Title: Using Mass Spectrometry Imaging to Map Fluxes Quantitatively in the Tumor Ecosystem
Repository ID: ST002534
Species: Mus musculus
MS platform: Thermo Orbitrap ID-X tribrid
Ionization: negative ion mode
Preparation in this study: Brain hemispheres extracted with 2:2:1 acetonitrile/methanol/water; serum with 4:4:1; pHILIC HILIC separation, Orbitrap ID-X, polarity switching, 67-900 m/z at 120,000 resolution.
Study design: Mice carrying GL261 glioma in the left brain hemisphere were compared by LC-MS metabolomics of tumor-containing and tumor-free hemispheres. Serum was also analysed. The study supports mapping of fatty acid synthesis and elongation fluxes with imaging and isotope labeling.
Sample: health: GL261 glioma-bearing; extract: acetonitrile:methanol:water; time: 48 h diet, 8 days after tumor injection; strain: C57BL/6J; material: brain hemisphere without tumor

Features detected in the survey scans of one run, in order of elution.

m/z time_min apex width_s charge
83.024 1.77 9.8e3 8 -
159.066 1.77 9.2e3 17 -
766.540 1.77 9.2e3 17 -
270.813 1.77 4.6e3 22 -
239.140 1.77 2.7e3 24 -
663.569 1.77 2.4e3 17 1
571.289 1.77 2.2e3 13 -
210.008 1.77 2.1e3 11 -
242.176 1.77 1.9e3 34 -
113.989 1.77 1.7e3 11 -
716.525 1.77 1.6e3 15 1
138.987 1.77 1.6e3 15 -
165.019 1.77 1.4e3 30 -
161.082 1.77 1.3e3 13 -
421.228 1.77 1.3e3 9 -
480.310 1.80 2.2e4 13 1
121.029 1.80 2.0e4 11 -
114.934 1.80 1.5e4 15 -
114.936 1.80 8.7e3 15 -
478.294 1.80 8.6e3 11 -
582.342 1.80 8.2e3 15 1
500.279 1.80 7.3e3 15 1
171.066 1.80 5.4e3 21 -
325.184 1.80 5.2e3 22 1
157.051 1.80 3.8e3 13 -
436.283 1.80 3.4e3 11 -
80.965 1.80 2.7e3 26 -
868.570 1.80 2.5e3 19 -
297.153 1.80 2.5e3 21 -
290.776 1.80 2.4e3 9 -
339.200 1.80 2.4e3 21 -
125.035 1.80 1.6e3 8 -
265.148 1.80 1.6e3 15 -
78.919 1.80 1.5e3 17 -
452.279 1.83 1.9e4 11 1
145.014 1.83 1.4e4 6 -
134.047 1.83 1.2e4 13 1
147.066 1.83 1.2e4 11 -
103.004 1.83 5.3e3 6 -
87.045 1.83 5.0e3 6 -
93.019 1.83 2.9e3 11 -
121.028 1.83 2.9e3 8 -
125.900 1.83 2.5e3 26 -
159.029 1.83 2.1e3 17 -
133.050 1.83 1.5e3 17 -
158.082 1.83 1.4e3 8 -
113.035 1.83 1.3e3 49 -
117.056 1.86 2.0e4 7 -
131.035 1.86 1.8e4 7 -
129.056 1.86 1.4e4 7 -
157.014 1.86 1.4e4 5 -
133.087 1.86 1.4e4 6 -
187.098 1.86 8.2e3 6 -
145.051 1.86 6.9e3 7 -
143.035 1.86 6.9e3 6 -
141.019 1.86 6.3e3 9 -
115.039 1.86 6.1e3 7 -
180.034 1.86 5.4e3 5 -
113.024 1.86 5.3e3 9 -
173.082 1.86 5.2e3 9 -
161.009 1.86 3.9e3 6 -
175.025 1.86 3.8e3 7 -
166.017 1.86 3.5e3 26 -
122.043 1.86 3.4e3 7 -
123.045 1.86 3.4e3 7 -
140.986 1.86 3.2e3 28 -
143.071 1.86 3.2e3 11 -
189.077 1.86 3.1e3 13 -
72.993 1.86 3.0e3 7 -
171.030 1.86 2.9e3 6 -
115.076 1.86 2.8e3 9 -
469.101 1.86 2.8e3 6 -
148.040 1.86 2.4e3 26 -
175.097 1.86 2.4e3 13 -
203.093 1.86 2.3e3 15 -
161.045 1.86 2.3e3 15 -
175.061 1.86 2.1e3 19 -
90.027 1.89 2.4e4 9 -
189.004 1.89 2.2e4 5 -
173.496 1.89 1.8e4 11 -
163.025 1.89 1.7e4 5 -
101.942 1.89 1.6e4 5 -
79.030 1.89 1.5e4 5 -
101.998 1.89 1.4e4 5 -
247.063 1.89 1.4e4 5 -
130.051 1.89 1.4e4 9 -
221.030 1.89 1.4e4 7 -
102.055 1.89 1.4e4 7 -
189.034 1.89 1.3e4 5 -
77.970 1.89 9.9e3 9 -
78.967 1.89 7.8e3 24 -
191.020 1.89 7.5e3 7 -
102.056 1.89 6.6e3 5 -
135.030 1.89 5.8e3 9 -
227.202 1.89 5.0e3 11 -
74.991 1.89 4.4e3 17 -
406.272 1.89 4.3e3 5 -
99.020 1.89 4.2e3 17 -
155.002 1.89 3.9e3 7 -
96.970 1.89 3.9e3 19 -
253.218 1.89 3.9e3 11 -
708.352 1.89 3.4e3 5 3
134.894 1.89 3.1e3 15 -
154.087 1.89 2.4e3 13 -
89.016 1.89 2.4e3 26 -
171.102 1.89 2.3e3 11 -
74.025 1.89 2.3e3 28 -
147.030 1.89 2.3e3 9 -
149.046 1.89 2.2e3 24 -
94.001 1.89 1.4e3 26 -
186.045 1.92 2.2e4 5 -
117.019 1.92 1.9e4 9 -
88.040 1.92 7.9e3 7 -
89.018 1.92 3.8e3 27 -
281.099 1.95 1.6e4 9 -
89.044 1.95 3.4e3 13 -
76.969 1.98 2.3e4 6 -
218.100 1.98 2.0e4 7 -
483.260 1.98 4.6e3 9 -
316.121 1.98 3.0e3 15 -
835.536 1.98 1.9e3 20 -
89.030 2.01 6.8e3 24 -
235.954 2.01 5.1e3 11 -
309.113 2.01 2.8e3 11 -
146.082 2.01 2.7e3 7 -
339.928 2.01 1.6e3 9 -
88.041 2.05 9.9e3 9 -
75.962 2.05 7.9e3 16 -
89.045 2.05 4.0e3 18 -
834.520 2.05 2.4e3 35 -
766.543 2.05 2.0e3 22 -
400.055 2.05 1.3e3 9 -
240.085 2.05 1.3e3 7 -
723.015 2.08 2.0e3 16 -
89.028 2.11 1.3e4 16 -
482.256 2.11 1.1e4 7 -
89.030 2.11 6.5e3 13 -
89.045 2.11 6.4e3 18 -
115.021 2.11 6.4e3 11 -
192.998 2.11 4.1e3 15 -
298.990 2.11 4.1e3 9 -
336.899 2.11 3.4e3 15 -
325.185 2.11 3.3e3 34 -
89.033 2.11 3.0e3 15 -
88.998 2.11 2.7e3 15 -
89.036 2.11 2.5e3 16 -
89.075 2.11 2.2e3 16 -
89.014 2.11 2.0e3 33 -
762.502 2.11 1.4e3 18 -
111.020 2.14 2.5e4 7 -
181.050 2.14 1.8e4 7 -
89.028 2.14 1.7e4 11 -
173.494 2.14 1.1e4 24 -
89.004 2.14 9.1e3 7 -
89.029 2.14 7.3e3 20 -
88.773 2.14 3.3e3 22 -
468.241 2.14 3.3e3 5 -
288.986 2.14 3.1e3 15 -
89.034 2.14 2.9e3 18 -
89.006 2.14 2.6e3 16 -
88.973 2.14 2.5e3 11 -
271.975 2.14 1.7e3 16 -
114.024 2.14 1.7e3 13 -
263.041 2.14 1.4e3 16 -
103.039 2.17 1.6e4 11 -
269.980 2.17 7.1e3 15 -
766.532 2.17 1.7e3 26 -
236.105 2.17 1.5e3 22 -
134.047 2.20 2.3e4 9 -
129.019 2.20 1.4e4 11 -
89.003 2.20 4.0e3 29 -
288.987 2.20 3.9e3 13 -
89.050 2.20 2.4e3 9 -
89.036 2.20 2.2e3 9 -
89.042 2.20 1.9e3 46 -
89.276 2.20 1.9e3 18 -
89.055 2.20 1.7e3 16 -
396.866 2.20 1.3e3 9 -
154.947 2.23 1.4e4 15 -
152.002 2.23 1.3e4 11 -
112.985 2.23 1.2e4 18 -
135.045 2.23 7.1e3 13 -
89.031 2.23 7.0e3 15 -
182.054 2.23 4.7e3 11 -
89.004 2.23 4.5e3 26 -
89.034 2.23 4.0e3 16 -
201.058 2.23 3.8e3 26 -
348.954 2.23 2.9e3 15 -
160.061 2.23 2.5e3 17 -
338.896 2.23 1.4e3 11 -
194.940 2.23 1.3e3 16 -
172.958 2.26 1.7e4 11 -
482.257 2.26 5.5e3 19 -
762.511 2.26 1.9e3 16 -
258.921 2.29 5.6e3 26 -
272.884 2.29 5.5e3 17 -
79.957 2.29 4.2e3 15 -
257.925 2.29 2.1e3 22 -
335.903 2.29 1.9e3 17 -
372.970 2.29 1.7e3 28 -
